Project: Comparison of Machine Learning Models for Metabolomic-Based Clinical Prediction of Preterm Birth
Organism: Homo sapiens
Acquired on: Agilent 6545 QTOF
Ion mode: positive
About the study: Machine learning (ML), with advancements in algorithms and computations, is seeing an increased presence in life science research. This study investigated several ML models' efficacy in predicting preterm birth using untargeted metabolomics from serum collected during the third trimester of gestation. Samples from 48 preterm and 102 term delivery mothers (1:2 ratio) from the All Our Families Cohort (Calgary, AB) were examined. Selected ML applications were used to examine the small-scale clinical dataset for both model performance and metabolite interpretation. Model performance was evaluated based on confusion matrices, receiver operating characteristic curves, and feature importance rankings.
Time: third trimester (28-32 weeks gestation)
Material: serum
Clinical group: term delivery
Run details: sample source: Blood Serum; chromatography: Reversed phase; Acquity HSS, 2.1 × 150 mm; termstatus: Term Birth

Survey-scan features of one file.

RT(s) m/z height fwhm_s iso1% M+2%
8 74.975 2.8e2 4 - -
8 199.976 3.2e2 7 - -
12 63.003 4.7e2 43 - -
12 86.518 3.4e2 5 - -
12 184.986 3.0e2 5 - -
12 67.996 3.0e2 9 - -
14 146.980 3.1e2 4 - -
15 89.009 3.0e2 12 - -
15 90.028 3.2e2 8 - -
18 90.028 3.0e2 3 - -
20 146.980 3.3e2 11 - -
21 199.974 3.0e2 2 - -
23 184.986 3.4e2 7 - -
23 86.517 3.5e2 7 - -
23 123.092 2.9e2 3 - -
23 69.494 3.5e2 5 - -
23 70.513 3.2e2 3 - -
25 959.962 3.0e2 5 - -
27 107.966 3.6e2 17 - -
28 184.986 3.1e2 3 - -
28 143.959 3.6e2 5 - -
29 182.961 2.7e2 4 - -
30 56.964 2.9e2 3 - -
30 188.919 2.8e2 2 - -
32 89.009 3.1e2 15 - -
34 120.980 3.4e2 10 - -
34 143.959 2.7e2 5 - -
36 184.986 3.2e2 4 - -
37 86.518 4.9e2 14 - -
37 98.984 3.7e2 15 - -
38 69.495 3.7e2 10 - -
38 182.961 2.9e2 8 - -
38 146.980 3.1e2 9 - -
40 107.966 3.7e2 10 - -
41 199.976 2.6e2 2 - -
42 98.984 4.3e2 2 - -
42 959.962 3.4e2 17 - -
42 123.092 3.2e2 11 - -
43 219.898 3.9e2 8 - -
44 184.986 3.4e2 3 - -
